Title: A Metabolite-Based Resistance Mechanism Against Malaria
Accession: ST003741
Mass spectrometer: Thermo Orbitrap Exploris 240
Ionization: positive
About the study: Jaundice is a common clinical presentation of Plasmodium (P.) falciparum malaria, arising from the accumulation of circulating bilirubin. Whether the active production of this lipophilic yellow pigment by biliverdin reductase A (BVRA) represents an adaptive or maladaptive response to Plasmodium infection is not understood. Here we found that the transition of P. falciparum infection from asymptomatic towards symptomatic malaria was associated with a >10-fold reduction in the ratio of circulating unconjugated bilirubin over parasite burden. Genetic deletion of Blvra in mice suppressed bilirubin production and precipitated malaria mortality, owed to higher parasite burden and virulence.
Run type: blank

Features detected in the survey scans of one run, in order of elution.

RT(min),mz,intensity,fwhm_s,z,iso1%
8.40,259.1225,4.8e4,10,1,26
8.40,233.9128,4.7e4,7,-,-
8.40,194.8833,3.1e4,8,-,-
8.40,189.9279,2.5e4,6,-,-
8.40,285.7478,2.5e4,6,-,-
8.40,401.6649,2.2e4,6,-,-
8.40,284.7499,2.1e4,7,-,-
8.40,381.7123,2.0e4,6,-,-
8.40,146.0809,1.9e4,23,-,-
8.40,230.9545,1.4e4,4,-,-
8.40,251.8438,1.1e4,4,-,-
8.41,96.9215,6.3e4,10,-,-
8.41,269.7739,5.2e4,7,-,-
8.41,250.8448,4.8e4,7,-,-
8.41,268.7760,4.5e4,6,-,-
8.41,192.8862,4.4e4,7,-,-
8.41,310.8004,4.4e4,6,-,-
8.41,122.0809,3.9e4,18,-,-
8.41,211.8154,3.8e4,8,-,-
8.41,235.9098,3.4e4,8,-,-
8.41,231.0834,2.9e4,7,-,-
8.41,718.0205,2.6e4,4,-,-
8.41,210.8178,2.5e4,6,-,-
8.41,270.7724,2.3e4,7,-,-
8.41,342.7082,2.1e4,6,2,67
8.41,400.6667,2.1e4,6,-,-
8.41,345.7034,2.0e4,6,-,-
8.41,380.7144,2.0e4,6,-,-
8.41,137.0455,1.8e4,94,-,-
8.41,344.7052,1.6e4,6,-,-
8.41,349.1826,1.6e4,10,-,-
8.41,402.6634,1.5e4,6,-,-
8.41,160.1077,1.4e4,6,-,-
8.41,155.1064,1.4e4,92,-,-
8.41,287.7448,1.4e4,4,-,-
8.41,217.9788,1.3e4,7,-,-
8.41,379.7158,1.3e4,6,-,-
8.41,404.6605,1.3e4,6,-,-
8.41,195.1430,1.3e4,8,-,-
8.41,173.1362,1.1e4,30,-,-
8.41,273.1304,1.0e4,7,-,-
8.43,329.7294,5.2e4,6,-,-
8.43,385.6909,5.1e4,6,-,-
8.43,326.7343,4.9e4,6,-,-
8.43,328.7312,4.4e4,6,-,-
8.43,325.7354,4.4e4,7,-,-
8.43,252.8419,4.3e4,7,-,-
8.43,209.8183,4.2e4,7,-,-
8.43,267.7769,4.1e4,6,-,-
8.43,308.8033,4.1e4,6,-,-
8.43,177.9513,3.7e4,9,-,-
8.43,266.7790,3.6e4,6,-,-
8.43,176.9515,3.1e4,8,-,-
8.43,343.7063,2.8e4,7,-,-
8.43,312.7975,2.8e4,6,-,-
8.43,383.6939,2.7e4,6,-,-
8.43,208.8205,2.3e4,7,-,-
8.43,98.9186,2.1e4,8,-,-
8.43,138.9061,2.1e4,6,-,-
8.43,399.3072,2.0e4,13,-,-
8.43,307.8054,2.0e4,5,-,-
8.43,262.0731,1.9e4,7,-,-
8.43,331.7266,1.8e4,6,-,-
8.43,403.6618,1.8e4,6,-,-
8.43,429.3175,1.8e4,12,-,-
8.43,459.6234,1.7e4,6,-,-
8.43,441.6522,1.6e4,4,-,-
8.43,258.8173,1.5e4,4,-,-
8.43,457.6019,1.5e4,6,-,-
8.43,456.6032,1.5e4,6,-,-
8.43,169.0968,1.3e4,52,-,-
8.43,332.3434,1.3e4,13,-,-
8.43,213.8123,1.2e4,6,-,-
8.43,249.8470,1.2e4,5,-,-
8.45,387.6880,4.3e4,6,-,-
8.45,198.8617,4.1e4,6,-,-
8.45,384.6929,3.8e4,6,-,-
8.45,386.6897,3.5e4,6,-,-
8.45,445.6464,3.2e4,5,-,-
8.45,271.7709,3.1e4,6,-,-
8.45,443.6494,3.1e4,5,-,-
8.45,256.8202,3.0e4,6,-,-
8.45,444.6482,2.8e4,5,-,-
8.45,324.7374,2.6e4,7,-,-
8.45,330.7276,2.2e4,5,-,-
8.45,254.8231,2.2e4,5,-,-
8.45,388.6862,2.2e4,5,-,-
8.45,446.6449,2.1e4,4,-,-
8.45,442.6515,2.1e4,5,-,-
8.45,389.6851,2.0e4,5,-,-
8.45,503.6051,2.0e4,4,-,-
8.45,501.6078,1.9e4,4,-,-
8.45,382.6961,1.9e4,4,-,-
8.45,259.1511,1.5e4,13,-,-
8.45,345.1877,1.3e4,8,-,-
8.45,482.3380,1.1e4,6,-,-
8.45,158.1173,1.1e4,19,-,-
8.45,395.7198,9.9e3,4,-,-
8.46,196.8646,4.6e4,6,-,-
8.46,312.7817,2.8e4,5,-,-
8.46,316.7759,2.7e4,5,-,-
8.46,561.5633,1.9e4,4,-,-
8.46,330.7527,1.7e4,5,-,-
8.46,502.6066,1.5e4,4,-,-
8.46,504.6033,1.5e4,4,-,-
8.46,332.3202,1.5e4,72,-,-
8.46,153.1383,1.4e4,104,-,-
8.48,206.8935,5.3e4,6,-,-
8.48,314.7788,5.0e4,6,-,-
8.48,208.8905,3.7e4,7,-,-
8.48,202.9151,2.1e4,34,-,-
8.49,287.8343,2.7e4,6,-,-
8.49,286.8366,2.4e4,8,-,-
8.49,289.8313,2.0e4,6,-,-
8.49,201.0729,1.5e4,6,-,-
8.49,259.1147,1.3e4,8,-,-
8.49,98.0598,9.9e3,20,-,-
8.51,139.0475,5.7e4,9,-,-
8.51,331.2085,4.9e4,15,-,-
8.51,342.8680,4.6e4,6,-,-
8.51,296.8654,4.4e4,10,-,-
8.51,344.8650,3.2e4,5,-,-
8.51,470.8106,3.0e4,6,-,-
8.51,389.2500,2.6e4,12,-,-
8.51,299.8602,2.2e4,9,-,-
8.51,247.1082,2.2e4,7,-,-
8.51,355.8216,2.1e4,6,-,-
8.51,423.8088,2.0e4,6,-,-
8.51,332.8394,2.0e4,4,-,-
8.51,274.8807,1.9e4,5,-,-
8.51,187.0937,1.8e4,14,-,-
8.51,424.8076,1.6e4,6,-,-
8.51,385.2916,1.4e4,16,-,-
8.51,249.1092,1.4e4,5,-,-
8.51,425.8060,1.2e4,6,2,86
8.51,148.9349,1.1e4,6,-,-
8.52,273.1668,7.3e4,17,-,-
8.52,284.9095,6.4e4,6,-,-
8.52,305.1562,5.6e4,13,-,-
8.52,410.8552,5.4e4,5,-,-
8.52,393.2967,4.7e4,8,-,-
8.52,354.8939,4.3e4,6,-,-
8.52,433.8376,4.2e4,6,-,-
8.52,232.8961,4.0e4,10,-,-
8.52,195.1100,4.0e4,7,-,-
8.52,341.2655,3.9e4,12,-,-
8.52,160.1805,3.4e4,7,-,-
8.52,425.2865,3.4e4,11,-,-
8.52,412.8523,3.3e4,5,-,-
8.52,478.8425,3.1e4,6,-,-
8.52,546.8298,3.0e4,5,-,-
8.52,201.1093,3.0e4,9,-,-
8.52,298.8614,3.0e4,9,-,-
8.52,480.8390,2.9e4,6,-,-
8.52,355.2812,2.6e4,10,-,-
8.52,614.8170,2.6e4,4,-,-
8.52,181.0944,2.5e4,6,-,-
8.52,257.1354,2.4e4,19,-,-
8.52,231.1198,2.3e4,14,-,-
8.52,315.1771,2.2e4,14,-,-
8.52,286.9066,2.2e4,5,-,-
8.52,140.0679,2.1e4,6,-,-
8.52,548.8267,2.1e4,4,-,-
8.52,434.8356,2.0e4,6,-,-
8.52,234.8932,1.9e4,7,-,-
8.52,220.9340,1.8e4,12,-,-
8.52,245.1355,1.8e4,14,-,-
8.52,502.8232,1.7e4,5,-,-
8.52,369.2967,1.7e4,16,-,-
8.52,366.8487,1.6e4,6,-,-
8.52,457.2762,1.6e4,8,-,-
8.52,311.1459,1.4e4,6,-,-
8.52,332.3432,1.3e4,6,-,-
8.52,73.0840,1.3e4,110,-,-
8.52,367.8474,1.2e4,6,-,-
8.52,289.1615,1.2e4,12,-,-
8.52,457.3491,9.7e3,10,-,-
8.54,297.8632,5.9e4,10,-,-
8.54,442.8685,5.9e4,5,-,-
8.54,566.8873,5.8e4,5,-,-
8.54,182.0896,5.3e4,6,-,-
8.54,308.8896,4.9e4,6,-,-
8.54,556.8585,4.7e4,5,-,-
8.54,511.8535,4.7e4,5,-,-
8.54,365.8503,4.0e4,7,-,-
8.54,510.8558,3.7e4,6,-,-
8.54,624.8457,3.7e4,4,-,-
8.54,189.0520,3.6e4,26,-,-
8.54,579.8410,3.5e4,5,-,-
8.54,634.8745,3.5e4,4,-,-
8.54,364.8526,3.4e4,7,-,-
8.54,378.8994,3.3e4,6,-,-
8.54,422.8810,3.2e4,6,-,-
8.54,501.8248,3.1e4,6,-,-
8.54,432.8398,3.1e4,6,-,-
8.54,569.8120,3.0e4,5,-,-
8.54,446.8866,2.9e4,5,-,-
8.54,349.8912,2.8e4,8,-,-
8.54,376.8766,2.6e4,5,-,-
8.54,578.8431,2.4e4,4,-,-
8.54,490.8680,2.4e4,4,-,-
8.54,105.0420,2.4e4,14,-,-
8.54,417.8785,2.3e4,6,-,-
8.54,240.9023,2.3e4,9,-,-
8.54,500.8269,2.2e4,5,-,-
8.54,262.1337,2.2e4,17,-,-
8.54,436.8581,2.1e4,6,-,-
8.54,514.8738,2.1e4,4,-,-
8.54,443.3329,2.1e4,12,-,-
8.54,119.1176,2.0e4,30,-,-
8.54,215.0885,2.0e4,9,-,-
8.54,444.8634,1.7e4,6,-,-
8.54,288.9214,1.7e4,8,-,-
8.54,243.9413,1.6e4,18,-,-
8.54,568.8145,1.6e4,4,-,-
8.54,198.1597,1.4e4,185,-,-
8.54,435.8345,1.3e4,6,-,-
8.54,193.9732,1.3e4,7,-,-
8.54,317.1929,1.3e4,16,-,-
8.54,356.9086,1.1e4,5,-,-
8.54,329.1564,1.1e4,5,-,-
8.54,245.0991,1.0e4,12,-,-
8.54,382.2790,9.7e3,26,-,-
8.55,212.9439,7.0e4,77,-,-
8.55,374.8813,6.4e4,6,-,-
8.55,368.2190,6.4e4,8,-,-
8.55,238.9069,5.2e4,11,-,-
8.55,310.9121,3.1e4,6,-,-
8.55,158.1648,3.0e4,71,-,-
8.55,210.0887,2.4e4,8,-,-
8.55,167.0791,1.9e4,11,-,-
8.55,295.1509,1.7e4,7,-,-
8.55,523.8097,1.7e4,6,-,-
8.55,491.7960,1.6e4,6,-,-
8.55,252.8757,1.5e4,5,-,-
8.55,60.0555,1.5e4,7,-,-
8.55,251.1805,1.3e4,6,-,-
8.55,156.1128,1.2e4,48,-,-
8.55,112.0503,1.0e4,6,-,-
8.57,211.9460,1.5e4,27,-,-
8.58,162.9066,1.9e4,84,-,-
8.58,455.8223,1.9e4,19,-,-
8.58,456.8201,1.6e4,77,-,-
8.58,524.8072,1.4e4,6,-,-
8.58,445.7935,1.2e4,26,-,-
8.60,323.8659,3.0e4,101,-,-
8.60,391.8531,1.6e4,14,-,-
8.60,459.8405,1.4e4,6,-,-
8.60,226.1797,1.3e4,32,-,-
8.60,363.3096,1.2e4,29,-,-
8.60,133.0857,1.1e4,19,-,-
8.60,685.2017,1.1e4,20,-,-
8.61,387.8350,2.1e4,103,-,-
8.61,169.0968,1.2e4,34,-,-
8.61,332.3425,1.2e4,13,-,-
8.61,153.1383,1.0e4,26,-,-
8.61,296.2578,1.0e4,75,-,-
8.63,312.8392,1.4e4,76,-,-
8.63,377.8063,1.3e4,29,-,-
8.63,436.3988,1.2e4,16,-,-
8.65,187.9839,2.2e4,127,-,-
8.65,202.9982,1.1e4,15,-,-
8.65,98.0598,1.0e4,34,-,-
8.65,381.8244,1.0e4,8,-,-
8.66,185.9884,5.7e4,708,-,-
8.66,480.3340,1.1e4,15,-,-
8.66,161.9831,1.0e4,8,-,-
8.68,120.1016,1.8e4,136,-,-
8.68,285.9081,1.7e4,14,-,-
8.68,409.3709,1.6e4,147,-,-
8.68,163.1226,1.2e4,46,-,-
8.68,524.3601,1.2e4,13,-,-
8.68,309.9134,9.8e3,27,-,-
8.71,142.9909,3.2e4,396,-,-
8.71,313.8370,2.0e4,67,-,-
8.71,144.1016,1.1e4,33,-,-
8.71,274.1415,1.0e4,17,-,-
8.71,354.2843,9.8e3,10,-,-
8.72,362.8697,1.3e4,14,-,-
8.74,332.3202,1.3e4,10,-,-
8.74,198.1484,1.1e4,43,-,-
8.74,502.3470,1.1e4,52,-,-
8.75,233.0781,3.9e4,112,-,-
8.77,388.8327,1.5e4,76,-,-
8.77,182.0219,1.4e4,30,-,-
8.77,163.9647,1.3e4,33,-,-
8.77,332.8793,9.8e3,21,-,-
8.78,158.9635,1.6e4,23,-,-
8.78,332.3434,1.3e4,26,-,-
8.78,146.1172,1.3e4,33,-,-
8.78,628.4979,1.1e4,153,-,-
8.78,206.1899,1.1e4,4,-,-
8.78,199.9877,1.0e4,23,-,-
8.80,322.8680,2.2e4,82,-,-
8.80,101.1152,1.1e4,34,-,-
8.82,426.3053,1.4e4,35,-,-
8.82,227.1273,1.2e4,31,-,-
8.82,557.4440,1.1e4,18,-,-
8.82,346.2218,1.0e4,7,-,-
8.83,241.1834,1.2e4,17,-,-
8.83,155.1063,1.1e4,28,-,-
8.85,185.9775,1.3e4,53,-,-
8.85,616.1754,1.2e4,66,-,-
8.85,112.0884,1.1e4,9,-,-
8.85,367.2683,1.0e4,24,-,-
8.85,182.9848,9.6e3,12,-,-
8.86,188.9781,5.1e4,717,-,-
8.86,177.9513,1.7e4,35,-,-
8.86,351.8432,1.4e4,146,-,-
8.86,142.0972,1.3e4,161,-,-
8.86,171.1124,1.1e4,18,-,-
8.86,187.1073,1.0e4,21,-,-
8.88,173.1281,1.4e4,42,-,-
8.88,218.9777,1.4e4,54,-,-
8.88,106.0860,1.3e4,94,-,-
8.88,124.0754,1.2e4,21,-,-
8.88,207.1586,1.0e4,18,-,-
8.88,386.8372,1.0e4,13,-,-
8.88,212.1641,9.7e3,6,-,-
8.89,74.0976,5.7e4,17,-,-
8.89,84.0635,1.1e4,30,-,-
8.89,196.1328,1.0e4,21,-,-
8.89,105.0420,9.7e3,7,-,-
8.91,377.3255,1.0e4,25,-,-
8.94,210.1122,3.3e4,59,-,-
8.94,218.9192,1.1e4,13,-,-
8.94,254.2667,1.1e4,8,-,-
8.94,315.1561,1.0e4,19,-,-
8.95,171.1852,1.2e4,33,-,-
8.97,144.0652,1.4e4,93,-,-
8.97,760.2184,1.3e4,178,-,-
8.97,658.5083,1.3e4,45,-,-
8.97,227.1750,1.2e4,23,-,-
8.97,176.9525,1.2e4,27,-,-
8.97,365.3448,1.1e4,26,-,-
8.98,224.1277,1.8e4,137,-,-
8.98,187.1437,1.5e4,341,-,-
8.98,332.9156,1.3e4,136,-,-
8.98,310.9116,1.3e4,50,-,-
8.98,161.9830,1.1e4,33,-,-
9.00,268.1750,1.1e4,23,-,-
9.00,151.9493,9.9e3,18,-,-
9.00,214.1797,9.8e3,15,-,-
9.02,112.0948,7.0e4,336,-,-
9.02,370.2791,1.4e4,69,-,-
9.02,112.0503,1.3e4,41,-,-
9.02,389.2569,1.1e4,11,-,-
9.03,144.1380,6.0e4,270,-,-
9.03,159.1489,5.9e4,280,-,-
9.03,524.3599,1.3e4,6,-,-
9.03,362.8696,1.1e4,42,-,-
9.05,707.4895,1.8e4,112,-,-
9.05,285.2096,1.1e4,28,-,-
9.05,286.9538,1.1e4,6,-,-
9.05,177.1130,1.0e4,29,-,-
9.06,335.9087,1.5e4,32,-,-
9.06,218.9665,1.4e4,8,-,-
9.06,183.0197,1.1e4,37,-,-
9.06,217.9688,1.1e4,6,-,-
9.08,331.1176,1.4e4,62,-,-
9.08,215.0885,1.1e4,18,-,-
9.09,156.1492,5.2e4,197,-,-
9.09,388.3162,3.4e4,48,-,-
9.09,146.1649,2.7e4,21,-,-
9.09,204.0870,1.3e4,14,-,-
9.09,346.2216,1.1e4,12,-,-
9.09,290.1956,1.1e4,16,-,-
9.09,142.1223,1.1e4,29,-,-
9.09,308.2789,1.0e4,16,-,-
9.09,354.2479,9.8e3,22,-,-
9.11,190.9791,4.9e4,267,-,-
9.12,185.1838,2.2e4,159,-,-
9.12,375.3042,1.7e4,65,-,-
9.12,202.9982,1.3e4,24,-,-
9.12,267.1797,1.1e4,29,-,-
9.12,254.2667,1.0e4,17,-,-
9.14,112.0885,9.9e3,14,-,-
9.15,227.1274,1.0e4,13,-,-
9.17,173.1362,1.5e4,104,-,-
9.17,181.1696,1.1e4,32,-,-
9.17,60.0555,9.7e3,16,-,-
9.19,123.0753,2.0e4,9,-,-
9.19,332.3202,1.5e4,11,-,-
9.19,214.1798,9.8e3,9,-,-
9.20,77.0699,2.3e4,11,-,-
9.20,248.9834,1.8e4,12,-,-
9.20,109.0758,1.4e4,199,-,-
9.22,143.1540,6.0e4,238,-,-
9.22,168.0425,5.4e4,8,-,-
9.22,184.0165,1.9e4,10,-,-
9.22,106.0681,1.8e4,8,-,-
9.22,332.3432,1.3e4,12,-,-
9.22,226.0038,1.3e4,11,-,-
9.22,185.1280,1.3e4,66,-,-
9.22,342.3108,1.0e4,37,-,-
9.23,247.9856,1.5e4,8,-,-
9.23,363.3097,1.4e4,21,-,-
9.23,314.1804,1.4e4,206,-,-
9.23,157.1696,1.0e4,15,-,-
9.23,209.2008,1.0e4,5,-,-
